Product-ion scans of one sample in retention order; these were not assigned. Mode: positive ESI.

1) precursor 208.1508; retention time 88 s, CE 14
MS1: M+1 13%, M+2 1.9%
208.1505 999
146.1151 711
120.0782 355
150.1088 305
132.9708 220
148.9423 179
123.0011 165
132.0999 155
136.0740 154
131.9490 134
102.9968 111
150.9380 110
162.0888 104
146.0570 101

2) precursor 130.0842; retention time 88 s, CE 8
130.0840 999
112.0734 260
112.0448 33
104.0568 30
112.9639 25
113.9618 20
116.0629 16
103.0524 12
113.0786 11
128.0461 11

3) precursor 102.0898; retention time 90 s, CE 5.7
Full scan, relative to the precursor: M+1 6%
102.0895 999
102.0442 48
102.1250 22

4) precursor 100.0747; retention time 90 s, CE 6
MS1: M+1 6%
100.0745 999
100.0917 516
100.0210 280
100.1115 205

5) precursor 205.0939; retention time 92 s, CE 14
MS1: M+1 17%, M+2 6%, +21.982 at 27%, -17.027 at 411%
146.0574 999
188.0672 542
118.0628 314
144.0785 188
205.0927 136
189.0704 97
147.0608 96
170.0560 54
114.9797 48
121.0205 43
145.0822 43

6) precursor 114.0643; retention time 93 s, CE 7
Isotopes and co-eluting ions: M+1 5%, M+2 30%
114.0642 999
113.1048 205
114.1107 25
113.9617 11

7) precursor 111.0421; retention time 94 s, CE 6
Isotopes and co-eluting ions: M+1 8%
111.0421 999
111.0781 82
110.0556 41
111.0216 10

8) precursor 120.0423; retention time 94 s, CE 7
120.0424 999
103.0509 134
105.0673 16

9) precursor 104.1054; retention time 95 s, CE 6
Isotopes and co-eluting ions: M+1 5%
104.1054 999
104.0683 27
103.0520 10
103.0917 9
104.0824 8

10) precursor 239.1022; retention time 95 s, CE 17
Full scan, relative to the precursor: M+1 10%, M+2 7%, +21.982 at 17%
239.1017 999
131.1151 310
125.0134 169
177.0426 149
151.0273 135
128.0904 128
112.0959 106
152.0343 95
143.1124 73
142.0764 71
120.9513 68
138.9912 66
179.0205 58
138.9595 57

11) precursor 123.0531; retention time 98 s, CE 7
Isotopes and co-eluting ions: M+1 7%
123.0532 999
109.0623 39
105.0456 31
107.0831 21

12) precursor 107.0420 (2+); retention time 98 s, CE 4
109.0996 999
110.1025 551
109.0653 60

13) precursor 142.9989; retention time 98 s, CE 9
118.0628 999
142.9973 857
110.9560 737
127.0520 735
127.0238 667
103.0520 630
104.0666 478
116.1057 475
100.9314 267
100.0761 224
101.0683 218
100.9536 203
126.0887 199
117.0574 189

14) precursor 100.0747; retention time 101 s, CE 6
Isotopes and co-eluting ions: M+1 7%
100.0825 999
100.0183 185
100.0454 104
100.1148 47

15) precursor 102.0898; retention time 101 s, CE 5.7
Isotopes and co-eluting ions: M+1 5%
102.0901 999
102.1258 132
102.0489 42

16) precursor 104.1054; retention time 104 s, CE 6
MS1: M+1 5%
104.1055 999
104.1447 10
103.9741 8
103.9565 7

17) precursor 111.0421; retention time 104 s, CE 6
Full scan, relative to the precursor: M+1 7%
111.0421 999
111.0784 114
110.0560 24
111.1166 15

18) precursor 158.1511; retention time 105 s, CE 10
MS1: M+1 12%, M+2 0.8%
158.1519 999
119.0251 69
102.0901 60
114.9795 51
116.0142 36
142.0735 29
115.9632 26
115.9864 25
100.0734 25
140.1049 24
112.0849 21
130.0637 17
100.9881 16
139.1086 15

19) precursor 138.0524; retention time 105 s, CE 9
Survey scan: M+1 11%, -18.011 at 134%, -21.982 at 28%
120.0423 999
138.0526 599
121.0457 110
118.9905 54

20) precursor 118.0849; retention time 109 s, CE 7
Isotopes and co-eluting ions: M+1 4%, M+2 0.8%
118.0849 999
118.1448 12

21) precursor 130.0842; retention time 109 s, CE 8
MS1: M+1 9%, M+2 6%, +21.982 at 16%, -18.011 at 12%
130.0843 999
112.9650 52
112.0972 41
112.0736 14

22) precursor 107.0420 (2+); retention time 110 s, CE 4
105.1093 999
109.0264 866
109.0816 252

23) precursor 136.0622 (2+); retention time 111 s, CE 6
138.0523 999
120.0422 962
136.0589 261
107.0426 230
119.0300 212
119.0442 184
101.0155 162
107.0835 92
109.0632 81
105.0280 69
119.0834 68
108.0800 58
105.0706 42

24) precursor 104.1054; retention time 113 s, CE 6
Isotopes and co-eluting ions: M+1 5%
104.1053 999

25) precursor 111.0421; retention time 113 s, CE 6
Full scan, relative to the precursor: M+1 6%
111.0424 999
111.0776 83
110.0331 17
110.9703 6

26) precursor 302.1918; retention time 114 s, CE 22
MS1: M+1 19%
102.0899 999
123.1141 318
302.1913 87
222.9896 76
128.1037 56

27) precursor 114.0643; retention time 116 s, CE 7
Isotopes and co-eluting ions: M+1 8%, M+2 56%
114.0641 999
104.8746 9

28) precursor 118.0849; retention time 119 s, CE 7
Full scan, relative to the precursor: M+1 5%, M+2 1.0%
118.0846 999
118.1448 12
118.0616 11

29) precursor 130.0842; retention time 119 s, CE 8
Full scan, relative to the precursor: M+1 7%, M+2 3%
130.0841 999
111.0436 14
112.0705 13
112.9705 10

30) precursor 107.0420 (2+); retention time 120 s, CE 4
109.0816 999

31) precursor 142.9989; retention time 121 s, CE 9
103.9531 999
116.1059 888
100.9566 811
112.0737 645
116.0498 575
126.0884 519
126.0518 410
114.0882 355
117.0572 313
111.0436 202

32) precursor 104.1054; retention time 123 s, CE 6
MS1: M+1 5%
104.1055 999

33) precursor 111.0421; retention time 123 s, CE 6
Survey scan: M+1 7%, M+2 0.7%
111.0421 999
109.0236 12

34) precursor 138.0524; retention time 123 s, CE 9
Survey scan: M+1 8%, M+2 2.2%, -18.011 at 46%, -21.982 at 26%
138.0524 999
120.0424 382
121.0467 41

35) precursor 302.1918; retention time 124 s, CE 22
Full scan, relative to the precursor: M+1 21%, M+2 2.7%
102.0898 999
123.1142 410
302.1919 103
101.0209 45
128.1053 42
124.1200 42

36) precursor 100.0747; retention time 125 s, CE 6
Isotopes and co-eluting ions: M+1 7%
100.0805 999
100.0512 116
100.0208 99

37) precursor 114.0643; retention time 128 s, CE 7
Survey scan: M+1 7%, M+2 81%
114.0641 999
113.1051 121
114.0884 54
113.0436 31
113.9621 31
113.0675 25
112.9677 22
114.1254 8

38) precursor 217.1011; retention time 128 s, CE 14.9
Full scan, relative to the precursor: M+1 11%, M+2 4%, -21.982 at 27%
217.1012 999
142.1204 577
114.9819 134
116.9933 110
158.9711 98
118.0845 92
100.9287 66
190.0821 53
115.9778 48
101.0244 47
118.9878 45
117.9914 42
161.0513 41
129.0654 41

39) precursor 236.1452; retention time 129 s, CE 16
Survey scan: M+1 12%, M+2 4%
236.1450 999
119.9889 87
136.9280 55
138.9625 51
178.0171 50
178.9921 45
144.1011 44
113.9732 43
118.9905 38
121.0281 37
131.0430 33
120.9704 32
207.0934 31
161.0920 29

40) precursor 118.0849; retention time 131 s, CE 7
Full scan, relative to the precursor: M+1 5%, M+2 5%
118.0847 999
117.0569 28

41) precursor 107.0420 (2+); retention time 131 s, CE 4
110.0660 999
109.0730 885
105.0673 514
111.0520 209

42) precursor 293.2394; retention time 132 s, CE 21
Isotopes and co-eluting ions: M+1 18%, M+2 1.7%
160.1305 999
142.1198 190
102.0893 82
161.1339 74
100.0736 44

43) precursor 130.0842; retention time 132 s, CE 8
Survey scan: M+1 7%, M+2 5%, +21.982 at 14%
130.0842 999
112.9668 41
118.0578 32
117.0534 22
100.0768 16
102.0443 13

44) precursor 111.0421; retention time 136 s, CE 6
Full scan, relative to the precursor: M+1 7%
111.0419 999
111.0789 38
110.0586 23
110.9586 14
111.1204 8
111.1318 5

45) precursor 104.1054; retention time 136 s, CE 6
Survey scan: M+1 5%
104.1058 999
103.0514 26
104.3403 17
104.3545 14

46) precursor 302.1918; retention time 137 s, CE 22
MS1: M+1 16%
102.0897 999
123.1143 325
302.1931 88
124.1170 41

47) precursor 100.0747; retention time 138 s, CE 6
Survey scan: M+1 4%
100.0744 999
100.1778 22

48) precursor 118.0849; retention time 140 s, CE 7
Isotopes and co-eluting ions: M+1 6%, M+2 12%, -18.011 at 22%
118.0844 999
103.0530 12

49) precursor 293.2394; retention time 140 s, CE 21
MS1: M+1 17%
160.1303 999
102.0895 61
142.1195 60

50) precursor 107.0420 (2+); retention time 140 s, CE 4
109.0635 999
109.0709 630
111.0400 160

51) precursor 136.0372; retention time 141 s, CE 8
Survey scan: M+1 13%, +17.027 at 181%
136.0374 999
120.0427 526
108.0421 240
107.0463 106
102.0436 64
108.0778 55
104.0062 50
119.0475 39
101.0161 36
119.0274 36

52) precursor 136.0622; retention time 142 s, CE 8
120.0425 999
108.0428 272
119.0263 178
107.0830 131
107.0490 82
106.0510 63
120.9933 61
121.0443 47

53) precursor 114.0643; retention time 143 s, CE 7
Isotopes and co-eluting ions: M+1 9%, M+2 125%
114.0641 999
114.0894 267
113.9616 91
114.1258 83
112.9640 78
113.0207 55
113.1071 44
113.0575 37
113.0750 19
114.0261 7

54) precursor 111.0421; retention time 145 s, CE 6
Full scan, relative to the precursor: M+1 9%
111.0424 999
111.0776 105
110.1025 18
110.0340 17
111.0204 15

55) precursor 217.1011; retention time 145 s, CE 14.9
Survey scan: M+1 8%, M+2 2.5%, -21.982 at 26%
217.1007 999
142.1196 238
114.9828 111
119.0819 61
141.0471 47
115.9787 46
160.0437 45
117.9901 41
118.0843 32
116.9931 32
118.9867 30
215.0378 30
120.9744 30
101.0156 28

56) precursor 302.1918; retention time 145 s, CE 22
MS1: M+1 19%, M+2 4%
102.0895 999
123.1144 331
302.1910 125
128.1054 84

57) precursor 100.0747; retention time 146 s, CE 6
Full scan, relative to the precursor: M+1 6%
100.0742 999
100.1096 58
100.0370 46
100.0210 31

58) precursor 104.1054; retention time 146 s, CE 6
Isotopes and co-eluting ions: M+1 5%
104.1053 999
104.0687 124
103.0512 89
103.0848 52

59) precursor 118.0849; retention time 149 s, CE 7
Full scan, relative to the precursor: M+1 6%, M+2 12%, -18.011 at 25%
118.0845 999
100.1098 12

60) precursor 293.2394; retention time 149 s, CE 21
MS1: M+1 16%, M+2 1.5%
160.1307 999
142.1207 122
102.0904 70

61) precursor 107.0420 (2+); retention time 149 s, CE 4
109.0745 999
110.0637 567

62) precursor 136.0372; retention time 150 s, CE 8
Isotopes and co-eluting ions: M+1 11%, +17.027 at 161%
136.0365 999
108.0417 496
120.0423 314
107.0833 274
118.9906 144
119.0250 78
134.0441 67
121.0254 48
105.0673 43
110.1025 40
108.0837 39
110.0550 36
109.0900 29
101.0192 24

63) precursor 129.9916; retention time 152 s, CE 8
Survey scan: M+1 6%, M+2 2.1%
112.9683 999
100.0490 550
112.0735 316
113.1046 293
117.0572 248
114.0882 245
114.9454 186
112.9528 172
103.0459 148
100.0597 147
111.0451 134

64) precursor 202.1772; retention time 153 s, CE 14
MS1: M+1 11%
202.1770 999
102.0899 868
103.0924 53
123.1148 48

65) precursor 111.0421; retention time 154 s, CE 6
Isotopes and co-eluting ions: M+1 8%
111.0420 999
111.0776 202

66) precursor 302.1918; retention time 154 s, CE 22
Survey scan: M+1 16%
102.0902 999
123.1143 351
302.1931 147
128.1034 98
185.8805 45
140.1416 42

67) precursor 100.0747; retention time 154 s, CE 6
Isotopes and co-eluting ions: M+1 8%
100.0744 999
100.1082 62
100.1290 12

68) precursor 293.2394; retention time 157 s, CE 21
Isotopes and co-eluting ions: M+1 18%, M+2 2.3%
160.1306 999
142.1201 155
102.0885 64

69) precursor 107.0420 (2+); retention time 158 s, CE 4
109.0630 999
111.0404 913

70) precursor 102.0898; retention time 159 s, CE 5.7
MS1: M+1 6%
102.0899 999
102.0497 32
102.1285 20

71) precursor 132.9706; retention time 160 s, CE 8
105.0674 999
115.9520 682
114.9455 617

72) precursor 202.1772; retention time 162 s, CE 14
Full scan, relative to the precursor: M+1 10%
202.1775 999
102.0900 663
103.0922 58
123.1143 39

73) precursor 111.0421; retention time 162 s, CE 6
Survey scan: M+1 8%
111.0416 999
111.0801 98
110.0578 47
111.0915 32
110.0330 27

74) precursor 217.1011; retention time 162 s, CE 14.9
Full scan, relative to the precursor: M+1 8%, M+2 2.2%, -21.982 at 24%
217.1006 999
114.9818 145
142.1195 50
131.0266 45
102.0900 41
141.0872 40
115.9759 38
100.0287 37
134.9666 34
121.9875 29
140.9593 29
113.9692 28
161.0314 26
176.1028 26

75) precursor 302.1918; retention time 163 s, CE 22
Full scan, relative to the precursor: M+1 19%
102.0900 999
123.1144 219
302.1927 128
128.1055 51

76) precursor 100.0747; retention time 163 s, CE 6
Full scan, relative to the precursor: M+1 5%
100.0750 999
100.0461 175
100.0175 127
100.1084 57

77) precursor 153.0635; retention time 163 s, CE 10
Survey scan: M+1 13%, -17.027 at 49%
136.0373 999
153.0635 207
110.0573 88
137.0418 59
110.0694 48
111.0431 48

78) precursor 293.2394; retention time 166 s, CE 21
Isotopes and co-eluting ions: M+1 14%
160.1306 999
142.1206 112
161.1339 71

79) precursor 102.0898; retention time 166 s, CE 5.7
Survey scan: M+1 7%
102.0895 999
101.0770 23
102.1253 13

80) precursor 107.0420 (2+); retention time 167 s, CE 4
109.0996 999
105.0673 754
109.0088 314
109.0716 285

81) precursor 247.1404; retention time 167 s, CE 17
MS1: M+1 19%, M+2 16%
146.0577 999
188.0676 908
144.0778 314
118.0628 203
189.0707 94
170.0567 61
147.0610 58
132.9705 46
160.0736 41

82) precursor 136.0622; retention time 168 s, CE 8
120.0416 999
107.0838 485
119.0324 484
101.0161 479
119.0565 292
107.0578 207
109.0599 139

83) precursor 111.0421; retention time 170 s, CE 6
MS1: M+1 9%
111.0421 999
111.0790 180
111.1168 27
110.0524 20

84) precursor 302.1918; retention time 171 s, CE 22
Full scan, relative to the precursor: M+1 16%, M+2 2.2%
102.0896 999
123.1148 300
302.1900 73

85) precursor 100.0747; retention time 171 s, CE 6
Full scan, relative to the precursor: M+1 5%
100.0741 999
100.1105 119
100.0280 107

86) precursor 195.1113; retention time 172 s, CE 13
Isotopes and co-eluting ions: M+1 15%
195.1093 999
135.0419 84
149.1034 79
136.9922 78
179.1148 76
133.0843 45
136.0439 41
162.0637 41
137.9199 38
161.1065 37
118.9902 37
112.9788 35
138.9609 34
116.9942 34

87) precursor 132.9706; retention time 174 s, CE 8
107.0470 999
117.9864 768
117.9216 715
105.0673 627
116.0469 313

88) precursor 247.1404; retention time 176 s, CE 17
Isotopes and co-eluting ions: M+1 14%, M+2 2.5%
188.0676 999
146.0576 980
144.0778 202
118.0622 142
170.0560 100
189.0706 80

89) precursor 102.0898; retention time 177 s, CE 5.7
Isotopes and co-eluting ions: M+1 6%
102.0894 999
101.0757 31
102.1253 17
102.2604 13

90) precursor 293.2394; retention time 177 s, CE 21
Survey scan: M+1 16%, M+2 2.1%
160.1306 999
142.1205 113
161.1344 64

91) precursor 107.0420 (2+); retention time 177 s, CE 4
109.0816 999

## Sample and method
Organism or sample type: Homo sapiens
Instrument: Agilent 6550 QTOF
Method: RPLC positive mode
Material: follicular fluid
Clinical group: unexplained infertility
Run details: sample source: Follicular fluid; fertility status: UI
Project: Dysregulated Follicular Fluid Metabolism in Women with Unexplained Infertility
